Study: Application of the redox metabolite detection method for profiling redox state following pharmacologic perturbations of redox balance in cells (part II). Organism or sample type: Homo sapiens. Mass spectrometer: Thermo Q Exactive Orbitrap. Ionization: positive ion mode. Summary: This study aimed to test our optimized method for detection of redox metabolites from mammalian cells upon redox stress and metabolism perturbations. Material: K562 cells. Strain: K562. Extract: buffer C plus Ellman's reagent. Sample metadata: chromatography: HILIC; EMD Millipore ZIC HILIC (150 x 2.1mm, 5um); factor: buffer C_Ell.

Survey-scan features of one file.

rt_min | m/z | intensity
13.06 | 155.106 | 5.6e4
13.06 | 358.233 | 5.1e4
13.06 | 143.107 | 4.8e4
13.06 | 283.957 | 4.7e4
13.10 | 857.469 | 1.8e5
13.10 | 621.067 | 5.6e4
13.10 | 285.199 | 5.5e4
13.10 | 157.133 | 5.4e4
13.10 | 169.122 | 5.1e4
13.10 | 167.107 | 4.9e4
13.13 | 988.644 | 1.6e5
13.13 | 487.213 | 8.3e4
13.13 | 169.133 | 5.2e4
13.13 | 617.946 | 5.1e4
13.13 | 308.090 | 5.0e4
13.17 | 325.160 | 1.2e5
13.17 | 660.210 | 6.5e4
13.21 | 659.747 | 3.7e5
13.21 | 857.768 | 8.5e4
13.21 | 250.188 | 5.2e4
13.21 | 316.188 | 5.0e4
13.24 | 714.559 | 7.2e5
13.24 | 128.953 | 2.1e5
13.24 | 164.930 | 1.7e5
13.24 | 143.039 | 1.4e5
13.24 | 262.906 | 1.2e5
13.24 | 933.887 | 9.3e4
13.24 | 217.950 | 6.8e4
13.24 | 220.925 | 6.2e4
13.24 | 203.006 | 5.7e4
13.24 | 448.363 | 5.2e4
13.24 | 198.905 | 5.1e4
13.24 | 227.175 | 4.9e4
13.24 | 150.027 | 4.9e4
13.24 | 464.373 | 4.8e4
13.24 | 372.065 | 4.7e4
13.28 | 779.608 | 3.8e5
13.28 | 714.392 | 2.1e5
13.28 | 612.837 | 1.3e5
13.28 | 162.929 | 5.1e4
13.32 | 933.831 | 1.3e5
13.32 | 218.984 | 7.8e4
13.32 | 177.958 | 6.2e4
13.35 | 137.065 | 1.6e5
13.35 | 857.669 | 1.1e5
13.35 | 988.702 | 8.0e4
13.35 | 933.667 | 7.7e4
13.35 | 137.063 | 7.4e4
13.39 | 714.642 | 8.6e5
13.39 | 714.809 | 8.3e5
13.39 | 779.335 | 2.3e5
13.39 | 952.630 | 1.3e5
13.39 | 431.384 | 6.1e4
13.39 | 366.066 | 4.9e4
13.43 | 289.053 | 2.6e5
13.43 | 138.068 | 2.4e5
13.43 | 857.368 | 2.0e5
13.43 | 189.134 | 1.8e5
13.43 | 857.269 | 1.8e5
13.43 | 857.568 | 1.7e5
13.43 | 827.920 | 1.1e5
13.43 | 225.052 | 1.1e5
13.43 | 670.102 | 1.1e5
13.43 | 251.185 | 6.2e4
13.43 | 434.334 | 5.5e4
13.43 | 137.113 | 5.5e4
13.43 | 177.113 | 5.1e4
13.43 | 149.060 | 4.8e4
13.46 | 191.076 | 7.5e5
13.46 | 714.892 | 5.5e5
13.46 | 659.901 | 5.3e5
13.46 | 659.670 | 4.9e5
13.46 | 355.154 | 4.1e5
13.46 | 779.517 | 3.1e5
13.46 | 399.144 | 2.9e5
13.46 | 137.066 | 2.4e5
13.46 | 311.035 | 1.9e5
13.46 | 137.076 | 1.8e5
13.46 | 612.621 | 1.4e5
13.46 | 612.838 | 1.4e5
13.46 | 660.055 | 1.3e5
13.46 | 283.036 | 1.1e5
13.46 | 660.132 | 1.0e5
13.46 | 509.091 | 1.0e5
13.46 | 210.108 | 9.3e4
13.46 | 387.030 | 9.2e4
13.46 | 128.071 | 9.0e4
13.46 | 409.012 | 7.7e4
13.46 | 147.104 | 7.5e4
13.46 | 353.146 | 6.9e4
13.46 | 229.073 | 6.4e4
13.50 | 714.725 | 9.7e5
13.50 | 129.102 | 8.8e5
13.50 | 714.475 | 5.6e5
13.50 | 659.824 | 4.2e5
13.50 | 779.698 | 3.8e5
13.50 | 779.790 | 3.0e5
13.50 | 148.110 | 2.8e5
13.50 | 226.086 | 2.0e5
13.50 | 828.421 | 1.7e5
13.50 | 710.506 | 1.4e5
13.50 | 130.081 | 1.2e5
13.50 | 359.163 | 1.0e5
13.50 | 250.050 | 1.0e5
13.50 | 212.084 | 9.2e4
13.50 | 130.090 | 9.1e4
13.50 | 125.071 | 8.8e4
13.50 | 315.187 | 8.3e4
13.50 | 209.074 | 7.7e4
13.50 | 163.075 | 7.1e4
13.50 | 779.150 | 6.5e4
13.50 | 207.092 | 5.5e4
13.50 | 435.145 | 4.8e4
13.53 | 84.081 | 9.5e5
13.53 | 218.186 | 8.0e5
13.53 | 293.217 | 2.3e5
13.53 | 659.979 | 2.3e5
13.53 | 612.766 | 2.3e5
13.53 | 715.059 | 2.1e5
13.53 | 255.097 | 1.7e5
13.53 | 659.515 | 1.4e5
13.53 | 203.183 | 1.0e5
13.53 | 490.165 | 8.1e4
13.53 | 254.149 | 8.1e4
13.53 | 428.275 | 7.3e4
13.53 | 413.164 | 6.6e4
13.53 | 257.153 | 5.8e4
13.53 | 374.062 | 5.8e4
13.53 | 340.189 | 5.7e4
13.57 | 155.127 | 1.1e6
13.57 | 304.066 | 5.6e5
13.57 | 468.182 | 5.1e5
13.57 | 137.103 | 4.8e5
13.57 | 367.134 | 4.5e5
13.57 | 147.107 | 2.8e5
13.57 | 276.071 | 1.4e5
13.57 | 464.018 | 1.4e5
13.57 | 208.169 | 1.3e5
13.57 | 130.081 | 1.3e5
13.57 | 360.032 | 1.2e5
13.57 | 366.214 | 1.1e5
13.57 | 331.165 | 1.1e5
13.57 | 933.717 | 1.1e5
13.57 | 258.060 | 9.7e4
13.57 | 506.129 | 9.4e4
13.57 | 151.112 | 8.6e4
13.57 | 212.087 | 8.3e4
13.57 | 139.075 | 8.3e4
13.57 | 485.999 | 7.9e4
13.57 | 429.141 | 7.5e4
13.57 | 147.065 | 7.4e4
13.57 | 555.146 | 7.2e4
13.57 | 154.123 | 7.0e4
13.57 | 213.094 | 6.7e4
13.57 | 212.055 | 5.7e4
13.57 | 464.373 | 5.7e4
13.57 | 194.045 | 5.4e4
13.57 | 177.109 | 4.9e4
13.61 | 366.040 | 4.1e5
13.61 | 779.426 | 2.6e5
13.61 | 665.128 | 1.8e5
13.61 | 286.055 | 1.6e5
13.61 | 388.022 | 1.1e5
13.61 | 219.189 | 9.4e4
13.61 | 191.102 | 9.2e4
13.61 | 261.242 | 6.7e4
13.61 | 267.112 | 6.6e4
13.61 | 305.018 | 6.6e4
13.61 | 267.059 | 6.5e4
13.61 | 174.124 | 6.0e4
13.61 | 112.076 | 5.9e4
13.61 | 185.060 | 5.1e4
13.61 | 192.080 | 5.0e4
13.61 | 169.122 | 4.8e4
13.64 | 137.075 | 1.2e5
13.64 | 132.065 | 6.9e4
13.64 | 621.066 | 6.7e4
13.68 | 714.392 | 1.8e5
13.68 | 219.174 | 1.4e5
13.68 | 231.069 | 1.0e5
13.68 | 933.883 | 8.0e4
13.68 | 155.106 | 5.6e4
13.68 | 174.128 | 4.8e4
13.72 | 130.050 | 4.0e5
13.72 | 126.055 | 1.0e5
13.72 | 233.124 | 9.3e4
13.72 | 857.770 | 8.9e4
13.72 | 220.133 | 8.3e4
13.72 | 169.133 | 6.5e4
13.72 | 448.363 | 6.1e4
13.72 | 166.107 | 4.8e4
13.72 | 152.057 | 4.8e4
13.75 | 218.984 | 7.0e4
13.75 | 154.086 | 6.3e4
13.75 | 150.112 | 6.1e4
13.75 | 285.199 | 4.8e4
13.79 | 262.906 | 9.5e4
13.83 | 128.953 | 2.0e5
13.83 | 164.930 | 1.8e5
13.83 | 266.966 | 1.0e5
13.83 | 202.921 | 5.7e4
13.83 | 203.006 | 5.6e4
13.83 | 136.931 | 5.5e4
13.83 | 238.180 | 5.3e4
13.83 | 177.957 | 5.0e4
13.83 | 384.966 | 5.0e4
13.83 | 290.268 | 4.8e4
13.86 | 779.244 | 8.9e4
13.86 | 198.905 | 6.4e4
13.86 | 184.181 | 5.7e4
13.86 | 179.990 | 5.3e4
13.86 | 684.200 | 5.2e4
13.90 | 317.059 | 2.7e5
13.90 | 205.086 | 1.0e5
13.90 | 339.041 | 9.1e4
13.90 | 125.071 | 8.1e4
13.90 | 172.170 | 5.5e4
13.90 | 102.013 | 5.4e4
13.93 | 295.077 | 2.0e5
13.93 | 827.920 | 1.7e5
13.93 | 491.171 | 1.4e5
13.93 | 415.176 | 1.2e5
13.93 | 333.024 | 1.2e5
13.93 | 127.061 | 5.2e4
13.97 | 779.608 | 3.4e5
13.97 | 828.086 | 2.3e5
13.97 | 175.105 | 1.5e5
13.97 | 409.158 | 1.2e5
13.97 | 265.179 | 7.7e4
13.97 | 282.221 | 6.8e4
14.01 | 175.105 | 3.7e5
14.01 | 621.442 | 2.8e5
14.01 | 203.223 | 2.1e5
14.01 | 621.692 | 2.0e5
14.01 | 213.066 | 1.6e5
14.01 | 857.666 | 1.6e5
14.01 | 537.166 | 1.1e5
14.01 | 120.056 | 6.0e4
14.01 | 235.056 | 5.3e4
14.04 | 119.085 | 1.6e5
14.04 | 358.184 | 1.0e5
14.04 | 113.107 | 8.3e4
14.08 | 175.108 | 9.6e5
14.08 | 70.065 | 8.1e5
14.08 | 157.108 | 4.8e5
14.08 | 643.301 | 2.7e5
14.08 | 621.193 | 2.4e5
14.08 | 114.102 | 2.0e5
14.08 | 74.024 | 1.7e5
14.08 | 73.063 | 1.5e5
14.08 | 735.400 | 1.4e5
14.08 | 414.005 | 1.3e5
14.08 | 117.074 | 1.1e5
14.08 | 84.044 | 8.2e4
14.12 | 545.325 | 1.1e6
14.12 | 697.452 | 8.6e5
14.12 | 292.197 | 3.9e5
14.12 | 893.544 | 3.4e5
14.12 | 387.176 | 3.0e5
14.12 | 621.567 | 2.7e5
14.12 | 175.437 | 2.2e5
14.12 | 174.804 | 2.1e5
14.12 | 388.201 | 2.0e5
14.12 | 359.238 | 1.9e5
14.12 | 795.427 | 1.7e5
14.15 | 719.435 | 9.0e5
14.15 | 175.057 | 6.4e5
14.15 | 219.108 | 6.0e5
14.15 | 621.318 | 4.3e5
14.15 | 567.306 | 3.8e5
14.15 | 561.288 | 3.7e5
14.15 | 175.145 | 2.8e5
14.15 | 741.415 | 2.4e5
14.15 | 871.563 | 2.2e5
14.15 | 547.300 | 1.5e5
14.15 | 839.389 | 1.5e5
14.15 | 721.410 | 1.5e5
14.15 | 112.087 | 1.4e5
14.15 | 325.143 | 1.4e5
14.15 | 583.270 | 1.3e5
14.15 | 131.129 | 1.2e5
14.15 | 537.165 | 1.1e5
14.15 | 184.124 | 1.1e5
14.19 | 70.065 | 8.3e5
14.19 | 235.098 | 2.5e5
14.19 | 175.136 | 2.5e5
14.19 | 351.235 | 2.4e5
14.19 | 373.188 | 1.8e5
14.19 | 817.409 | 1.7e5
14.19 | 252.997 | 1.5e5
14.19 | 213.074 | 1.4e5
14.19 | 180.074 | 1.2e5
14.19 | 175.148 | 1.1e5
14.19 | 87.079 | 8.1e4
14.22 | 175.180 | 5.9e5
14.22 | 175.132 | 4.4e5
14.22 | 177.119 | 3.1e5
14.22 | 368.195 | 2.6e5
14.22 | 175.092 | 2.6e5
14.22 | 195.101 | 1.5e5
14.22 | 241.154 | 1.4e5
14.22 | 175.139 | 1.3e5
14.22 | 132.065 | 6.9e4
14.26 | 714.641 | 4.6e5
14.26 | 779.425 | 2.4e5
14.26 | 238.114 | 2.1e5
14.26 | 665.281 | 1.7e5
14.26 | 219.174 | 1.5e5
14.26 | 393.181 | 7.8e4
14.26 | 434.334 | 6.9e4
14.26 | 90.091 | 5.2e4
14.30 | 393.193 | 6.3e5
14.30 | 175.059 | 3.7e5
14.30 | 179.090 | 3.0e5
14.30 | 469.189 | 2.0e5
14.30 | 491.172 | 1.8e5
14.30 | 313.075 | 1.0e5
14.30 | 125.090 | 5.7e4
14.30 | 150.027 | 5.2e4
14.33 | 198.104 | 2.2e5
14.33 | 139.050 | 9.3e4
14.37 | 254.092 | 2.9e5
14.37 | 415.176 | 1.7e5
14.37 | 132.102 | 9.2e4
14.37 | 421.335 | 8.0e4
14.37 | 128.070 | 7.7e4
14.37 | 276.074 | 7.0e4
14.37 | 282.221 | 6.9e4
14.37 | 513.153 | 6.2e4
14.37 | 393.041 | 6.1e4
14.37 | 355.006 | 5.7e4
14.37 | 295.064 | 5.6e4
14.40 | 219.082 | 7.3e5
14.40 | 317.059 | 3.0e5
14.40 | 295.077 | 2.0e5
14.40 | 621.191 | 1.5e5
14.40 | 241.064 | 1.3e5
14.40 | 714.476 | 1.3e5
14.40 | 339.344 | 1.2e5
14.40 | 339.041 | 1.2e5
14.40 | 175.145 | 9.6e4
14.40 | 333.024 | 8.3e4
14.40 | 253.058 | 7.3e4
14.40 | 198.097 | 6.2e4
14.40 | 235.056 | 4.8e4
14.44 | 199.169 | 1.5e5
14.44 | 341.002 | 8.6e4
14.44 | 311.042 | 7.5e4
14.44 | 122.096 | 6.9e4
14.44 | 317.046 | 6.9e4
14.44 | 135.080 | 4.9e4
14.48 | 714.642 | 1.7e5
14.48 | 144.065 | 1.2e5
14.48 | 234.185 | 1.2e5
14.48 | 237.196 | 1.1e5
14.48 | 857.366 | 9.1e4
14.48 | 259.075 | 7.9e4
14.48 | 237.080 | 7.4e4
14.48 | 82.014 | 7.0e4
14.48 | 400.243 | 6.8e4
14.48 | 278.202 | 6.6e4
14.48 | 84.044 | 6.6e4
14.48 | 172.169 | 6.3e4
14.48 | 319.029 | 6.1e4
14.48 | 247.165 | 5.7e4
14.48 | 155.118 | 5.1e4
14.51 | 330.008 | 1.2e5
14.51 | 188.176 | 9.9e4
14.51 | 621.694 | 6.4e4
14.51 | 147.162 | 6.1e4
14.51 | 291.639 | 5.6e4
14.51 | 290.268 | 5.4e4
14.55 | 339.263 | 1.0e6
14.55 | 112.112 | 2.2e5
14.55 | 710.362 | 1.6e5
14.55 | 252.163 | 1.4e5
14.55 | 383.399 | 1.3e5
14.55 | 828.255 | 1.1e5
14.55 | 266.966 | 9.9e4
14.55 | 244.190 | 9.1e4
14.55 | 779.514 | 7.6e4
14.55 | 372.065 | 7.1e4
14.55 | 212.084 | 6.6e4
14.55 | 464.372 | 4.9e4
14.59 | 714.809 | 2.4e5
14.59 | 714.892 | 1.6e5
14.59 | 828.088 | 1.4e5
14.59 | 125.071 | 1.0e5
14.59 | 214.099 | 8.0e4
14.59 | 169.133 | 7.9e4
14.59 | 448.363 | 7.7e4
14.59 | 374.062 | 6.7e4
14.59 | 102.055 | 6.0e4
14.59 | 215.223 | 5.3e4
14.59 | 100.039 | 4.9e4
14.59 | 132.077 | 4.9e4
14.66 | 119.085 | 1.2e5
14.70 | 714.476 | 9.9e4
14.70 | 779.699 | 9.1e4
14.73 | 621.693 | 6.5e4
